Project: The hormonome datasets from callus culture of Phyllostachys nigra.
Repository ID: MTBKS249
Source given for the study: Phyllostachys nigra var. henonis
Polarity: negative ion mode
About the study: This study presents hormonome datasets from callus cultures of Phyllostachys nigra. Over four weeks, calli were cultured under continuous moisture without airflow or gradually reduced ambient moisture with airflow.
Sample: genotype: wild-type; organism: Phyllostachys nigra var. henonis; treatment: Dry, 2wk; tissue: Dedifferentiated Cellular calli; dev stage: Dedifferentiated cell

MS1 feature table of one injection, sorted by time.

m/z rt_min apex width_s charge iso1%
291.008 6.04 1.7e3 3 - -
289.025 6.11 4.4e3 3 - -
291.091 6.12 1.9e5 5 - -
291.182 6.13 1.9e5 4 - -
289.166 6.14 2.5e6 4 - -
291.172 6.14 4.0e4 3 - -
289.074 6.20 1.5e3 3 - -
291.073 6.31 2.8e3 7 - -
291.164 6.31 2.9e3 4 - -
289.094 6.35 2.9e4 12 - -
291.052 6.35 3.2e3 3 - -
291.117 6.35 2.1e3 3 - -
289.113 6.35 2.2e5 5 - -
291.181 6.39 1.7e5 6 - -
289.050 6.39 2.5e3 5 - -
289.084 6.41 5.6e3 9 - -
289.187 6.41 3.7e3 3 - -
289.120 6.42 1.5e4 6 - -
291.091 6.44 9.6e5 5 - -
291.145 6.44 1.3e5 8 - -
289.166 6.44 2.3e6 7 - -
291.124 6.50 2.4e3 8 - -
289.104 6.53 4.3e3 4 - -
290.988 6.55 1.7e3 7 - -
291.161 6.56 2.4e3 11 - -
289.140 6.58 3.2e3 4 - -
289.166 6.61 1.5e6 6 - -
291.172 6.61 2.5e4 6 - -
291.009 6.66 1.2e3 3 - -
289.104 6.67 5.3e3 5 - -
288.965 6.67 1.7e3 3 - -
291.182 6.68 1.1e5 11 - -
291.091 6.69 1.3e5 8 - -
291.161 6.78 2.4e3 5 - -
289.058 6.80 1.4e3 3 - -
291.096 6.86 7.5e5 5 - -
289.130 6.87 3.5e5 6 - -
291.064 6.89 2.5e4 5 - -
289.084 6.89 1.5e4 6 - -
289.187 6.90 4.5e3 5 - -
289.049 6.91 4.0e3 9 - -
289.105 6.94 7.0e3 4 - -
289.012 6.95 9.6e3 11 - -
291.196 6.99 3.3e3 26 - -
289.166 7.03 2.1e6 8 - -
291.171 7.04 3.7e4 7 - -
289.113 7.06 4.1e3 3 - -
289.092 7.08 3.4e5 5 - -
291.052 7.09 4.0e3 8 - -
291.124 7.10 1.9e3 4 - -
289.049 7.12 2.7e3 8 - -
291.136 7.12 7.3e3 8 - -
291.091 7.17 1.7e5 8 - -
289.084 7.18 2.0e4 9 - -
291.181 7.19 9.2e4 18 - -
289.122 7.20 5.0e3 4 - -
291.145 7.20 3.7e5 6 - -
291.171 7.25 5.9e4 6 - -
289.166 7.25 3.4e6 5 - -
291.099 7.29 2.7e4 11 - -
289.069 7.30 7.1e3 3 - -
289.103 7.31 5.0e3 3 - -
291.161 7.31 1.9e3 4 - -
291.073 7.32 3.3e3 3 - -
289.084 7.33 2.2e4 6 - -
289.120 7.35 1.0e4 5 - -
291.065 7.37 4.6e3 6 - -
291.160 7.40 1.9e3 11 - -
291.124 7.46 2.1e3 8 - -
289.120 7.49 5.4e3 2 - -
289.158 7.49 1.5e3 3 - -
291.073 7.49 2.2e3 8 - -
137.049 7.54 4.9e3 4 - -
141.056 7.55 2.2e4 4 - -
136.991 7.56 1.7e3 3 - -
137.036 7.58 2.7e3 6 - -
141.019 7.61 2.1e4 71 - -
140.986 7.62 4.2e4 8 - -
141.017 7.63 4.1e4 46 - -
137.020 7.65 1.4e4 7 - -
137.004 7.65 2.2e3 44 - -
136.991 7.66 2.7e3 6 - -
141.067 7.66 6.7e2 7 - -
141.031 7.70 3.5e3 25 - -
137.036 7.71 3.2e3 26 - -
140.986 7.72 4.1e4 6 - -
137.097 7.74 1.2e3 10 - -
136.999 7.76 9.2e2 6 - -
137.061 7.78 3.1e3 17 - -
137.030 7.82 1.5e3 2 - -
140.986 7.83 4.0e4 4 - -
137.061 7.86 4.3e3 5 - -
140.986 7.87 4.1e4 3 - -
137.020 7.91 1.3e3 2 - -
140.986 7.92 4.0e4 3 - -
136.974 7.93 1.7e3 5 - -
141.044 7.96 5.3e3 3 - -
136.991 7.96 2.1e3 28 - -
141.044 7.98 8.6e3 4 - -
141.050 8.01 1.2e6 8 - -
137.061 8.02 9.2e3 7 - -
137.019 8.02 1.6e3 2 - -
137.036 8.06 3.2e3 3 - -
141.039 8.08 1.1e3 3 - -
137.024 8.10 2.6e5 12 - -
136.999 8.13 1.2e3 14 - -
140.986 8.14 4.4e4 11 - -
137.036 8.16 3.2e3 17 - -
141.092 8.16 1.4e4 18 - -
140.994 8.19 1.1e3 3 - -
137.061 8.21 3.8e3 4 - -
141.031 8.24 3.8e3 29 - -
137.097 8.24 2.1e3 6 - -
137.044 8.24 1.7e3 9 - -
141.067 8.26 6.8e2 4 - -
140.994 8.28 9.8e2 8 - -
140.986 8.36 3.1e4 8 - -
141.002 8.39 7.5e3 8 - -
137.097 8.41 8.3e2 4 - -
137.049 8.45 2.2e3 7 - -
140.994 8.45 7.2e2 3 - -
140.986 8.52 4.3e4 4 - -
136.991 8.52 2.5e3 12 - -
140.994 8.54 6.2e2 8 - -
137.097 8.55 1.6e3 5 - -
137.004 8.57 1.5e3 20 - -
137.044 8.57 1.3e3 9 - -
141.038 8.61 4.5e3 6 - -
141.092 8.62 1.8e4 8 - -
137.024 8.62 9.4e4 3 - -
137.061 8.67 2.5e3 17 - -
140.986 8.67 4.2e4 3 - -
137.036 8.69 3.0e3 4 - -
347.118 8.72 1.9e4 4 - -
349.223 8.76 3.0e4 8 - -
349.105 8.78 1.4e4 8 - -
347.172 8.80 2.5e5 7 - -
349.070 8.81 2.4e3 7 - -
349.178 8.81 1.4e4 4 - -
349.115 8.81 1.0e4 15 - -
347.090 8.83 6.7e3 13 - -
347.162 8.84 5.0e4 6 - -
349.151 8.86 5.0e5 8 - -
347.199 8.87 1.9e3 4 - -
347.145 8.89 1.2e4 6 - -
349.187 8.94 6.0e5 15 - -
347.190 9.02 1.9e4 5 - -
347.099 9.04 6.3e3 19 - -
349.163 9.04 1.5e6 6 - -
349.223 9.07 4.5e4 7 - -
347.227 9.07 4.4e3 6 - -
347.117 9.11 7.9e3 15 - -
347.126 9.17 2.2e4 17 - -
349.094 9.20 2.0e5 5 - -
347.145 9.22 6.6e3 10 - -
346.962 9.25 3.3e3 4 - -
347.079 9.26 2.5e3 8 - -
347.198 9.33 2.8e3 7 - -
347.040 9.34 9.6e2 2 - -
347.090 9.36 5.3e3 11 - -
347.126 9.39 1.6e5 10 - -
346.995 9.39 8.3e4 47 - -
349.141 9.40 1.8e4 6 - -
347.135 9.41 3.8e5 5 - -
349.187 9.43 6.3e5 8 - -
347.227 9.44 6.8e3 10 - -
346.984 9.45 2.0e3 4 - -
347.078 9.47 1.4e4 4 - -
174.049 9.57 1.4e3 5 - -
179.072 9.59 6.4e4 10 - -
179.088 9.61 4.3e4 6 - -
174.049 9.64 1.3e3 13 - -
179.014 9.68 2.4e4 62 - -
179.119 9.69 6.3e3 6 - -
174.122 9.73 7.8e2 3 - -
179.083 9.78 9.2e2 3 - -
174.085 9.82 1.3e5 7 - -
179.046 9.84 2.1e3 16 - -
179.030 9.86 7.2e2 5 - -
179.083 9.87 9.4e2 2 - -
174.122 9.89 8.5e3 7 - -
179.056 9.91 6.3e3 119 - -
179.083 9.92 9.2e2 3 - -
174.097 9.92 1.7e3 9 - -
174.049 9.96 1.2e3 13 - -
179.035 10.06 1.4e5 8 - -
179.083 10.08 9.0e2 7 - -
179.048 10.11 5.8e4 7 - -
179.083 10.15 1.2e3 7 - -
179.002 10.18 4.7e3 6 - -
179.010 10.21 8.7e3 54 - -
174.041 10.28 2.1e3 50 - -
179.119 10.28 1.5e4 7 - -
174.097 10.31 2.5e3 9 - -
179.083 10.34 8.0e2 4 - -
179.002 10.36 8.7e2 3 - -
174.122 10.38 6.3e3 8 - -
179.072 10.43 4.3e4 10 - -
174.049 10.45 1.2e3 20 - -
179.083 10.46 8.4e2 5 - -
